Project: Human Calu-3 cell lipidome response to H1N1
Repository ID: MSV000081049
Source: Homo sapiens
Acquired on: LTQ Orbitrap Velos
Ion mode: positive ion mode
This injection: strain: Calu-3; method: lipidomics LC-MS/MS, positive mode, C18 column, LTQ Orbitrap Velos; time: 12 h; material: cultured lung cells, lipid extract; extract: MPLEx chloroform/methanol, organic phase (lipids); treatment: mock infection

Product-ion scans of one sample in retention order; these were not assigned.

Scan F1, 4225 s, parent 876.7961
360.322: 58, 408.419: 52, 547.422: 60, 565.572: 59
578.674: 83, 579.285: 70, 602.688: 43, 603.446: 64
605.579: 73, 620.947: 65, 657.463: 54, 733.748: 44
817.727: 56, 860.609: 100

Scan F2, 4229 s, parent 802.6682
184.137: 100, 292.276: 15, 536.624: 14, 546.405: 41
549.250: 31, 550.623: 26, 592.736: 16, 622.690: 11
721.629: 11, 762.479: 38, 766.418: 16, 767.629: 20
773.339: 16, 784.635: 73

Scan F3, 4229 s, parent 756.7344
184.047: 41, 364.303: 21, 390.303: 30, 474.652: 12
482.586: 24, 483.460: 53, 601.861: 12, 615.700: 21
696.737: 16, 697.680: 38, 698.784: 15, 721.750: 21
738.677: 100, 739.628: 59

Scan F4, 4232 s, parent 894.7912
549.697: 60, 564.680: 53, 611.525: 73, 612.755: 68
613.642: 52, 637.923: 47, 638.545: 51, 639.554: 45
640.772: 40, 654.440: 36, 822.801: 36, 835.859: 47
876.938: 53, 877.930: 100

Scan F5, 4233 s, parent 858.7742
313.194: 10, 336.240: 30, 427.447: 26, 535.388: 13
543.638: 38, 574.715: 27, 602.226: 75, 603.682: 100
616.760: 35, 734.515: 28, 841.651: 26, 849.610: 8
852.358: 22

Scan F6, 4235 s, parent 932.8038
91.055: 4, 100.112: 88, 158.801: 4, 184.073: 100
204.251: 4, 206.756: 4, 234.005: 4, 275.719: 4
526.601: 4, 606.544: 5, 628.528: 6, 649.517: 7
650.522: 7, 668.053: 5

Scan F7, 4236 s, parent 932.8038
537.532: 15, 599.270: 20, 625.511: 13, 627.515: 27
628.747: 30, 647.609: 100, 648.620: 54, 649.663: 67
650.621: 53, 651.646: 19, 675.889: 22, 676.615: 17
677.767: 25, 904.836: 17

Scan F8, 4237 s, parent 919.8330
577.667: 100, 603.705: 44, 617.839: 21, 621.653: 25
625.593: 29, 635.495: 23, 637.554: 78, 638.592: 59
664.625: 25, 667.303: 22, 736.727: 32, 860.011: 40
901.568: 50, 903.099: 53

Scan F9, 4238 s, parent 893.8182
261.284: 37, 312.345: 34, 313.336: 34, 368.424: 46
537.624: 30, 561.817: 46, 576.628: 30, 599.584: 31
611.628: 72, 651.688: 31, 657.866: 35, 665.893: 25
781.028: 27, 875.894: 100

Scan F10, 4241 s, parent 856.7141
545.663: 76, 574.479: 100, 575.610: 24, 600.576: 58
601.443: 53, 674.557: 32

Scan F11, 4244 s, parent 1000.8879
376.369: 30, 603.758: 37, 748.731: 41, 789.468: 24
791.885: 34, 849.444: 54, 866.053: 39, 903.896: 29
914.405: 47, 982.131: 64, 983.560: 77, 984.443: 100
985.081: 50, 985.850: 44

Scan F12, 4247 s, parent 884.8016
184.073: 100, 185.076: 12, 186.078: 4

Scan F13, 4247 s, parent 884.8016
225.117: 18, 529.744: 54, 547.590: 26, 575.681: 14
600.531: 21, 601.793: 48, 602.682: 29, 603.574: 100
626.505: 13, 628.659: 39, 629.621: 96, 825.872: 16
864.119: 17, 867.890: 70

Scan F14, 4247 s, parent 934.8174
100.112: 41, 109.129: 14, 184.073: 96, 185.077: 16
225.949: 15, 241.042: 13, 283.262: 27, 311.294: 100
385.098: 15, 426.320: 14, 485.830: 15, 603.496: 20
651.526: 16, 652.534: 38

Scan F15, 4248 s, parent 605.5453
247.202: 20, 248.255: 16, 265.239: 100, 266.213: 96
267.224: 41, 293.263: 31, 321.385: 25, 322.378: 23
323.301: 15, 340.248: 15, 341.331: 12, 349.375: 13
530.553: 12, 531.504: 17

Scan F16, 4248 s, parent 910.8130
184.073: 100, 185.077: 12, 189.165: 9, 288.243: 12
353.805: 8, 436.651: 9, 479.893: 9, 575.151: 9
604.547: 12, 605.538: 21, 606.544: 15, 626.520: 18
627.515: 20, 628.528: 23

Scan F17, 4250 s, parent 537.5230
111.099: 6, 123.119: 7, 127.090: 12, 141.182: 15
155.175: 28, 165.199: 6, 169.215: 16, 225.186: 38
239.243: 10, 257.267: 13, 263.277: 36, 281.144: 100
297.232: 40, 519.542: 5

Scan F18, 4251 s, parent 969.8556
552.618: 29, 574.626: 19, 592.603: 36, 617.528: 21
619.605: 23, 655.573: 20, 711.750: 34, 712.840: 21
748.479: 21, 910.889: 22, 913.810: 25, 951.167: 46
951.989: 100, 953.004: 52

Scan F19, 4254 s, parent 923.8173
299.083: 28, 371.405: 20, 546.555: 22, 581.580: 24
591.753: 73, 639.688: 100, 641.857: 30, 642.734: 23
667.717: 21, 717.665: 22, 769.786: 28, 870.658: 20
905.929: 83, 906.991: 21

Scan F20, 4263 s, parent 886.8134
538.676: 24, 555.698: 24, 556.737: 18, 574.030: 19
579.635: 18, 580.739: 25, 601.634: 85, 602.575: 98
603.665: 45, 604.603: 53, 629.563: 45, 630.688: 90
868.930: 77, 869.910: 100

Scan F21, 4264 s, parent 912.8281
345.386: 7, 554.600: 8, 600.701: 8, 601.856: 9
602.629: 11, 627.595: 39, 628.600: 100, 629.754: 23
630.595: 45, 631.708: 9, 655.642: 11, 656.604: 32
814.967: 8, 894.914: 100

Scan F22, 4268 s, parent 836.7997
523.660: 16, 535.508: 11, 537.550: 45, 543.629: 11
549.600: 16, 551.618: 47, 563.524: 100, 565.583: 12
577.638: 38, 591.492: 18, 766.776: 12, 777.721: 17
818.725: 15, 819.631: 53

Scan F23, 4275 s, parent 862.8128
551.661: 13, 563.498: 73, 564.641: 9, 565.571: 21
575.595: 13, 577.532: 24, 588.626: 11, 589.634: 58
590.691: 8, 591.561: 15, 607.552: 9, 827.993: 8
844.730: 12, 845.911: 100

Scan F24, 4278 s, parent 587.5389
135.101: 13, 163.131: 16, 177.200: 12, 191.165: 14
289.324: 44, 305.250: 25, 307.298: 100, 319.317: 27
321.384: 19, 333.293: 16, 527.561: 16, 529.537: 36
531.573: 16, 569.621: 35

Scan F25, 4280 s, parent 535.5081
123.073: 16, 141.147: 41, 149.169: 28, 155.167: 21
219.267: 19, 237.228: 46, 263.285: 27, 281.342: 100
289.304: 31, 295.304: 44, 307.356: 34, 391.446: 18
517.507: 19, 519.383: 47

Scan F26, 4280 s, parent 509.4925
99.106: 14, 127.159: 37, 141.152: 32, 155.162: 31
169.167: 45, 179.130: 13, 183.188: 30, 197.160: 15
211.228: 27, 225.280: 54, 263.296: 24, 281.245: 100
451.190: 18, 491.225: 28

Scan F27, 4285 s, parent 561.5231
121.103: 23, 141.157: 17, 149.157: 14, 155.172: 14
193.178: 17, 205.138: 14, 219.125: 27, 237.290: 17
245.282: 45, 263.303: 30, 281.316: 100, 305.312: 11
319.256: 33, 321.395: 46

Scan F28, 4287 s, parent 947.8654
577.579: 41, 601.708: 12, 603.745: 11, 605.655: 100
620.844: 12, 631.413: 12, 646.864: 11, 663.698: 29
704.740: 19, 806.337: 12, 887.890: 15, 889.129: 12
929.478: 29, 930.921: 44

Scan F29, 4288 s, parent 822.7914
144.134: 5, 184.073: 100, 326.791: 6, 332.351: 5
421.448: 6, 483.497: 7, 523.473: 13, 549.479: 13
579.498: 7, 786.369: 6

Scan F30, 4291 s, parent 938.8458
589.674: 9, 591.689: 15, 592.661: 29, 593.694: 33
626.603: 4, 627.636: 6, 639.720: 8, 651.688: 4
652.615: 6, 653.717: 12, 654.605: 13, 655.701: 17
681.696: 5, 921.877: 100
